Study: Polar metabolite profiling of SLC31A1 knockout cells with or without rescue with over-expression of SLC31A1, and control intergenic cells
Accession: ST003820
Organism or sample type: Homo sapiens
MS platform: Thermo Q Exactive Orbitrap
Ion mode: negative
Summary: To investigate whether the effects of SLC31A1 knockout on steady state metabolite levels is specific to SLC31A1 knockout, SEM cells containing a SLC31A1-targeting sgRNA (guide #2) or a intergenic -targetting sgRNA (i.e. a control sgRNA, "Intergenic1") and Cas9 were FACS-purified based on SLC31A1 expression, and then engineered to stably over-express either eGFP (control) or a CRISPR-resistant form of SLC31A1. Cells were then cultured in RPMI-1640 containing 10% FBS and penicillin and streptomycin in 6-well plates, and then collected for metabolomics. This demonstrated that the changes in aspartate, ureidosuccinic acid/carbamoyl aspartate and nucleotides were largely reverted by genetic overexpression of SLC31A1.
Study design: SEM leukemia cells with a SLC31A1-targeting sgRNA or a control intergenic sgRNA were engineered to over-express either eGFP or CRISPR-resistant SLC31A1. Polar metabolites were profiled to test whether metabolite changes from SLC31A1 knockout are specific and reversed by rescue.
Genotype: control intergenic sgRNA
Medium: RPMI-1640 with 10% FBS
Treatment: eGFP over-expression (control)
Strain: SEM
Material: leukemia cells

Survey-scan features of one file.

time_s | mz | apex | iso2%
897 | 138.988 | 3.0e5 | -
903 | 258.921 | 5.6e5 | -
907 | 95.980 | 1.7e6 | -
907 | 138.020 | 1.6e6 | -
915 | 135.030 | 1.3e6 | -
915 | 94.993 | 3.1e5 | -
916 | 166.054 | 3.8e5 | -
918 | 381.988 | 1.2e6 | -
920 | 105.019 | 1.1e6 | -
925 | 105.019 | 1.2e6 | -
925 | 80.965 | 9.5e5 | -
926 | 238.892 | 1.3e6 | -
926 | 96.977 | 1.2e6 | -
928 | 94.993 | 3.2e5 | -
931 | 138.988 | 2.9e5 | -
933 | 396.970 | 3.7e5 | -
934 | 94.993 | 3.6e5 | -
938 | 510.886 | 3.5e5 | -
941 | 412.955 | 1.4e6 | -
941 | 95.980 | 1.7e6 | -
948 | 95.980 | 1.7e6 | -
949 | 105.019 | 1.1e6 | -
949 | 444.948 | 1.1e6 | -
949 | 94.983 | 2.7e5 | -
954 | 278.999 | 4.9e5 | -
954 | 94.993 | 3.6e5 | -
956 | 135.945 | 4.2e5 | -
957 | 406.903 | 3.9e5 | -
962 | 105.019 | 1.2e6 | -
964 | 94.984 | 2.7e5 | -
966 | 138.020 | 1.5e6 | -
966 | 328.925 | 3.4e5 | -
967 | 351.003 | 3.7e5 | -
970 | 105.019 | 1.2e6 | -
970 | 214.983 | 9.3e5 | -
972 | 95.980 | 1.6e6 | -
975 | 105.019 | 1.2e6 | -
977 | 135.030 | 1.3e6 | -
977 | 94.993 | 3.2e5 | -
982 | 95.980 | 1.6e6 | -
982 | 138.020 | 1.4e6 | -
984 | 105.019 | 1.1e6 | -
984 | 100.986 | 6.3e5 | -
984 | 94.993 | 4.0e5 | -
984 | 198.004 | 4.0e5 | -
987 | 95.980 | 1.7e6 | -
987 | 105.989 | 3.2e5 | -
995 | 95.980 | 1.6e6 | -
995 | 105.019 | 1.1e6 | -
1003 | 138.020 | 1.4e6 | -
1003 | 105.019 | 1.0e6 | -
1005 | 96.977 | 1.1e6 | -
1015 | 94.993 | 4.1e5 | -
1021 | 235.954 | 3.6e5 | -
1023 | 76.970 | 2.4e6 | -
1023 | 105.019 | 1.1e6 | -
1026 | 138.020 | 1.3e6 | -
1028 | 362.993 | 8.8e5 | -
1028 | 313.931 | 4.8e5 | -
1028 | 250.948 | 2.7e5 | -
1031 | 396.970 | 2.8e5 | -
1038 | 95.980 | 1.6e6 | -
1039 | 80.965 | 7.9e5 | -
1042 | 172.970 | 3.2e5 | -
1047 | 105.019 | 1.0e6 | -
1049 | 146.966 | 1.9e6 | -
1052 | 94.993 | 4.0e5 | -
1057 | 416.947 | 1.1e6 | -
1057 | 219.969 | 6.0e5 | -
1057 | 101.981 | 5.8e5 | -
1057 | 456.940 | 4.6e5 | -
1060 | 96.988 | 3.5e6 | -
1060 | 124.001 | 7.3e5 | -
1062 | 232.925 | 1.0e6 | -
1062 | 260.952 | 7.6e5 | -
1062 | 246.898 | 6.3e5 | -
1062 | 280.948 | 3.1e5 | -
1062 | 325.956 | 3.0e5 | -
1064 | 162.953 | 1.2e6 | -
1064 | 162.966 | 8.1e5 | -
1064 | 228.943 | 7.1e5 | -
1064 | 82.975 | 3.9e5 | -
1064 | 306.922 | 3.7e5 | -
1065 | 180.926 | 8.7e5 | -
1065 | 352.862 | 7.1e5 | -
1065 | 123.971 | 7.0e5 | -
1065 | 211.953 | 5.9e5 | -
1065 | 360.893 | 5.4e5 | -
1065 | 403.878 | 3.8e5 | -
1065 | 231.943 | 3.5e5 | -
1065 | 203.986 | 3.0e5 | -
1065 | 163.015 | 3.0e5 | -
1065 | 372.894 | 2.7e5 | -
1065 | 257.922 | 2.7e5 | -
1065 | 207.970 | 2.7e5 | -
1065 | 102.990 | 2.6e5 | -
1067 | 164.964 | 1.9e6 | -
1067 | 237.932 | 7.1e5 | -
1067 | 376.907 | 5.0e5 | -
1067 | 82.975 | 5.0e5 | -
